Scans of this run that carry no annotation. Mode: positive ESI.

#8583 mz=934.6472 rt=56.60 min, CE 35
337.342, 78%
547.305, 100%
547.961, 28%
575.337, 72%
655.435, 26%
681.626, 31%
683.364, 26%
719.083, 43%
825.787, 46%
845.038, 29%

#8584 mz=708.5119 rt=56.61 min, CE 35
607.473, 8%
608.432, 9%
663.319, 55%
664.316, 100%

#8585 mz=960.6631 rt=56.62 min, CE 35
311.215, 12%
337.219, 12%
499.537, 7%
517.386, 3%
573.427, 100%
591.432, 45%
601.568, 24%
619.304, 9%
659.333, 3%
705.312, 5%

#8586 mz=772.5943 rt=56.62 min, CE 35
311.308, 12%
313.310, 100%
491.315, 16%
493.152, 12%
575.475, 59%
592.587, 16%
593.531, 21%
709.316, 15%
726.894, 16%
754.788, 13%

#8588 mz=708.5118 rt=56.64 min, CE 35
607.352, 10%
608.311, 2%
663.317, 100%
664.337, 22%

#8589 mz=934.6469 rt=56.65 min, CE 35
309.357, 14%
313.359, 100%
337.305, 29%
547.270, 53%
574.668, 18%
575.458, 39%
591.278, 18%
593.558, 24%
655.383, 10%
888.583, 13%

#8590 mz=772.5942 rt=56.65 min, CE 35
313.358, 100%
337.264, 51%
493.534, 25%
494.256, 23%
495.428, 14%
499.922, 12%
575.386, 66%
593.143, 17%
709.492, 12%
754.834, 16%

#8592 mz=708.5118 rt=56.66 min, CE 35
327.186, 1%
607.315, 8%
608.399, 10%
663.351, 84%
664.289, 100%

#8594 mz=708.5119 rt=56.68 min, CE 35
607.259, 9%
608.426, 2%
663.334, 100%
664.385, 21%

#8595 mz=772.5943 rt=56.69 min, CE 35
313.324, 100%
337.302, 46%
520.965, 9%
561.412, 9%
575.437, 52%
592.645, 22%
593.534, 21%
709.366, 12%
737.320, 27%
754.808, 15%

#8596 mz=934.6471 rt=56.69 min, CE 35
313.300, 100%
547.718, 24%
574.852, 17%
575.515, 21%
593.099, 27%
623.234, 14%
655.424, 17%
737.215, 12%
807.409, 13%
904.601, 8%

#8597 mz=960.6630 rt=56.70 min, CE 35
311.343, 13%
337.290, 16%
499.682, 6%
573.489, 100%
591.522, 45%
601.404, 14%
619.276, 9%
659.791, 3%
683.472, 3%
705.645, 4%

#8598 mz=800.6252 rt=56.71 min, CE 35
313.307, 72%
337.271, 48%
339.292, 9%
495.403, 14%
496.470, 7%
545.299, 22%
546.452, 16%
575.424, 100%
593.402, 10%
754.012, 10%

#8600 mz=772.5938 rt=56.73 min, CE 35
313.327, 100%
337.305, 46%
339.335, 9%
493.218, 1%
575.527, 41%
591.227, 2%
592.597, 25%
593.363, 23%
737.431, 8%
754.380, 1%

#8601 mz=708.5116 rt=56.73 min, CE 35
607.422, 9%
663.281, 100%

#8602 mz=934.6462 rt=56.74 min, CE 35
313.359, 100%
471.431, 9%
547.505, 45%
574.808, 26%
575.565, 48%
592.983, 10%
603.558, 10%
771.341, 8%
835.736, 9%
888.108, 11%

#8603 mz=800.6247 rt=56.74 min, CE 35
313.388, 65%
337.254, 45%
339.316, 6%
495.320, 6%
496.345, 6%
545.335, 19%
546.374, 13%
575.389, 100%
593.443, 13%
754.089, 8%

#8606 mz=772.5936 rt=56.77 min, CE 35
263.252, 2%
313.346, 100%
331.247, 2%
337.296, 46%
575.483, 40%
591.269, 2%
592.108, 6%
593.131, 43%
737.345, 8%
754.992, 4%

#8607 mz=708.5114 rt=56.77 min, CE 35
607.309, 10%
663.296, 100%

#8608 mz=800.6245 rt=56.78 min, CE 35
313.301, 70%
337.387, 52%
339.367, 7%
495.324, 8%
545.349, 16%
546.483, 9%
574.951, 14%
575.556, 100%
593.557, 7%
754.157, 7%

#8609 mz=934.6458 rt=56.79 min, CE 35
309.344, 22%
313.282, 100%
547.480, 45%
574.629, 13%
575.533, 26%
591.237, 26%
592.392, 22%
655.451, 12%
852.680, 17%
916.205, 12%

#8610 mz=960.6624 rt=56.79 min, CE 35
337.343, 29%
499.462, 34%
573.498, 71%
591.410, 58%
601.639, 35%
619.531, 45%
659.541, 25%
797.826, 26%
878.953, 100%
879.746, 24%

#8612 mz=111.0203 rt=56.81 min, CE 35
89.386, 30%
90.602, 100%
91.467, 27%
98.251, 5%
99.396, 21%
100.337, 9%

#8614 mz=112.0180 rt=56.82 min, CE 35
68.079, 25%
70.886, 100%
81.069, 24%
97.941, 33%
101.127, 5%

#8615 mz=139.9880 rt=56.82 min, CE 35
96.047, 2%
98.908, 100%
116.924, 1%

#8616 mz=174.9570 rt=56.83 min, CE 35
133.910, 100%
154.433, 1%

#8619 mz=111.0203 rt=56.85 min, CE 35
70.032, 9%
83.105, 6%
88.024, 100%
97.060, 67%
102.119, 6%

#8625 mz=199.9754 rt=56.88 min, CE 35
159.025, 100%
176.893, 2%

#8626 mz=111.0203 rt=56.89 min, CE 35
88.137, 1%
89.998, 37%
90.599, 100%
99.276, 27%

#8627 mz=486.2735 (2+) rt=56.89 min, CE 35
187.035, 8%
216.946, 8%
277.295, 16%
313.305, 7%
335.184, 100%
337.174, 9%
358.182, 57%
444.677, 9%
499.251, 16%
637.242, 28%

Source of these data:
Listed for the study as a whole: Physcomitrium patens, blank sample
Instrument: LTQ-Orbitrap XL (Thermo Fisher Scientific)
Run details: treatment: 34S treatment; tissue: gametophore; organism: Physcomitrium patens; strain: Gransden
Title: Physcomitrella patens metabolite analysis using stable isotopes
